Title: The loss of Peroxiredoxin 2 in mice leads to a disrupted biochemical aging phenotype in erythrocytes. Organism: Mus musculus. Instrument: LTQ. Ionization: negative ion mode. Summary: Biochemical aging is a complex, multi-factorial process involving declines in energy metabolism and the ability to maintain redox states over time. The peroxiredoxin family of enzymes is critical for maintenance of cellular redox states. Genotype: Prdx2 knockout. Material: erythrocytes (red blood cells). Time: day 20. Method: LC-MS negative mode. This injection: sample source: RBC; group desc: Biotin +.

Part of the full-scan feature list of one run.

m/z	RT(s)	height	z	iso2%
106.4	6	1.9e4	-	-
264.9	33	4.1e5	1	2
530.8	33	4.6e4	1	4
132.1	33	5.5e4	-	-
339.0	33	1.8e4	1	-
450.8	34	2.8e4	-	-
185.0	34	1.3e5	1	-
167.0	34	2.4e4	-	-
362.8	36	3.2e4	-	-
283.0	36	3.1e4	1	10
380.7	36	2.3e4	-	-
195.0	36	4.0e5	-	-
292.8	36	2.4e5	1	2
390.6	36	2.4e5	1	4
143.0	36	2.4e5	1	-
488.5	36	1.2e5	1	-
586.4	36	7.9e4	-	-
487.9	36	2.6e4	-	-
684.3	36	2.3e4	-	-
130.0	36	2.1e4	-	-
585.8	37	2.1e4	-	-
171.1	37	2.0e4	-	-
806.7	38	3.3e4	-	-
611.1	38	1.0e5	1	16
708.8	38	8.4e4	1	11
305.1	38	5.8e4	-	-
207.0	38	4.0e4	-	-
565.1	38	3.1e4	-	-
133.0	38	3.3e5	-	-
302.9	39	3.1e4	-	-
195.8	39	8.1e4	-	-
462.3	39	5.8e4	-	-
193.8	39	5.7e4	-	-
197.8	39	4.5e4	-	-
517.2	39	4.3e4	-	-
464.4	39	4.0e4	1	-
515.5	39	3.7e4	-	-
513.5	39	3.2e4	-	-
514.9	39	3.2e4	-	-
329.0	39	2.0e4	-	-
460.5	40	4.1e4	-	-
141.0	40	3.1e4	-	-
463.6	40	3.0e4	-	-
99.2	40	2.1e5	1	-
214.9	40	8.3e4	-	-
396.5	40	5.4e4	-	-
109.0	40	3.2e4	-	-
198.9	40	3.0e4	-	-
201.1	40	2.8e4	-	-
398.7	40	2.7e4	-	-
111.1	40	2.6e4	-	-
217.0	40	2.5e4	-	-
154.9	40	2.3e4	-	-
252.7	40	2.0e4	-	-
119.0	41	1.5e5	-	-
219.0	41	5.4e4	-	-
121.1	41	5.1e4	-	-
633.3	41	4.6e4	-	-
202.9	41	4.5e4	-	-
671.1	41	4.3e4	1	-
306.0	41	4.2e4	-	-
610.6	41	3.5e4	-	-
412.6	41	3.3e4	-	-
137.1	41	3.2e4	-	-
346.9	41	3.0e4	-	-
655.4	41	2.8e4	-	-
424.6	41	2.7e4	-	-
410.4	41	2.6e4	-	-
414.6	41	2.6e4	1	-
340.6	41	2.5e4	-	-
510.3	41	2.5e4	-	-
690.2	41	2.5e4	-	-
644.6	41	2.4e4	-	-
418.6	41	2.4e4	-	-
234.8	41	2.3e4	-	-
439.9	41	2.2e4	-	-
467.6	41	2.2e4	-	-
204.9	41	2.2e4	-	-
196.9	41	2.1e4	-	-
551.7	41	2.0e4	-	-
384.7	41	1.9e4	-	-
512.6	41	1.8e4	-	-
482.7	41	1.8e4	-	-
344.6	41	1.3e5	-	-
305.1	41	1.2e5	-	-
125.1	41	9.2e4	-	-
266.8	41	8.8e4	-	-
350.7	41	8.8e4	-	-
328.6	41	7.5e4	-	-
366.7	41	7.5e4	-	-
250.8	41	6.3e4	-	-
634.4	41	5.2e4	-	-
650.2	41	5.0e4	-	-
550.0	41	4.6e4	-	-
649.2	41	4.1e4	-	-
472.6	41	4.1e4	-	-
334.6	41	4.0e4	-	-
434.7	41	3.9e4	-	-
642.7	41	3.6e4	-	-
654.7	41	3.6e4	-	-
